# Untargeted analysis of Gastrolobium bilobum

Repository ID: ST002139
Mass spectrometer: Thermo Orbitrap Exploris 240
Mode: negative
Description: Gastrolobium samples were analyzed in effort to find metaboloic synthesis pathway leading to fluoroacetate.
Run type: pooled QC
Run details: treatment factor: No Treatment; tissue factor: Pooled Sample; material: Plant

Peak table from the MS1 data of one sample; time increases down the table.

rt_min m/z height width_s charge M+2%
2.48 278.9250 3.9e4 1 - -
2.48 184.8898 3.8e4 1 - -
2.49 162.8391 1.6e5 1 - -
2.49 189.8581 1.3e5 1 - -
2.49 100.9050 6.0e4 1 - -
2.49 237.8712 4.1e4 3 - -
2.49 218.9653 1.0e5 3 - -
2.49 114.9892 3.7e4 4 - -
2.50 262.9024 1.4e5 1 - -
2.50 289.0236 5.3e5 1 - -
2.50 314.8644 3.8e5 1 - -
2.50 216.9094 3.6e5 1 - -
2.50 280.9560 2.9e5 1 - -
2.50 346.8140 2.9e5 1 - -
2.50 97.9595 1.9e5 1 - -
2.50 314.8768 1.8e5 2 - -
2.50 98.9643 1.7e5 1 - -
2.50 237.8879 1.7e5 1 - -
2.50 288.9872 8.9e4 1 - -
2.50 210.9404 8.8e4 2 - -
2.50 434.8130 8.3e4 1 - -
2.50 68.9956 7.1e4 2 - -
2.50 346.9785 5.2e4 2 - -
2.50 234.8324 4.6e4 2 - -
2.50 187.9417 3.4e5 2 - -
2.50 232.9318 2.8e5 1 - -
2.50 229.9370 2.0e5 1 - -
2.50 233.9300 9.4e4 2 - -
2.50 164.9350 7.8e4 2 - -
2.50 294.8522 7.2e4 2 - -
2.50 173.0093 5.2e4 2 - -
2.51 89.0244 4.2e5 18 - -
2.51 320.8276 3.5e5 1 - -
2.51 317.8280 2.4e5 1 - -
2.51 296.9815 2.4e5 3 - -
2.51 314.8293 2.3e5 1 - -
2.51 159.8868 1.2e5 6 - -
2.51 200.9865 9.5e4 2 - -
2.51 164.9475 6.1e4 3 - -
2.51 227.0593 7.5e4 4 - -
2.52 187.8610 2.6e5 4 - -
2.52 189.8581 1.9e5 3 - -
2.52 160.8420 1.7e5 5 - -
2.52 162.8391 1.6e5 15 - -
2.52 214.8799 1.0e5 1 - -
2.52 161.8846 6.1e4 5 - -
2.52 191.8551 3.3e4 2 - -
2.52 264.8727 7.0e4 3 - -
2.52 182.9773 5.8e4 2 - -
2.52 182.9989 4.9e4 1 - -
2.52 294.9535 3.6e4 5 - -
2.52 342.8144 3.5e4 3 - -
2.53 304.9088 2.3e5 4 - -
2.53 157.8719 4.0e4 16 - -
2.54 272.9589 6.3e4 3 - -
2.54 354.8913 4.5e4 4 - -
2.54 305.9102 4.4e4 4 - -
2.54 227.0531 3.7e4 2 - -
2.54 196.8943 8.2e4 5 - -
2.54 306.9069 3.7e4 7 - -
2.55 226.9660 1.2e5 5 - -
2.55 68.9959 6.8e4 1 - -
2.55 182.9992 6.4e4 6 - -
2.55 264.8818 4.8e4 5 - -
2.55 404.8462 8.4e4 2 - -
2.55 234.7614 6.1e4 8 - -
2.55 68.0016 1.1e5 1 - -
2.55 224.9087 8.6e4 6 - -
2.55 146.0347 6.2e4 2 - -
2.55 161.0455 5.9e4 2 - -
2.55 66.0098 1.0e5 3 - -
2.55 394.8907 5.1e4 2 - -
2.55 80.0016 4.9e4 5 - -
2.55 164.9570 4.4e4 4 - -
2.55 290.9810 3.6e4 6 - -
2.55 134.0347 3.3e4 4 - -
2.56 182.9770 6.4e4 1 - -
2.56 160.0377 4.0e4 9 - -
2.56 195.0511 3.7e4 4 - -
2.56 144.8944 4.9e4 4 - -
2.56 219.0147 3.9e4 10 - -
2.56 188.8877 3.8e4 6 - -
2.56 226.8013 3.4e4 6 - -
2.57 294.8801 4.4e4 6 - -
2.57 338.8595 4.1e4 7 - -
2.57 118.0160 3.7e4 3 - -
2.57 68.0016 1.3e5 1 - -
2.57 96.0203 3.9e4 4 - -
2.58 68.9959 8.6e4 2 - -
2.58 89.0244 3.7e5 2 - -
2.58 326.8523 4.7e4 15 - -
2.58 356.9238 3.7e4 4 - -
2.59 232.7638 9.5e4 14 - -
2.59 190.8883 5.7e4 6 - -
2.59 288.9365 1.1e5 5 - -
2.59 191.9283 3.6e4 2 - -
2.60 318.8910 4.2e4 3 - -
2.60 82.0285 3.7e4 2 - -
2.60 388.8739 1.8e5 20 - -
2.60 98.9068 2.2e5 20 - -
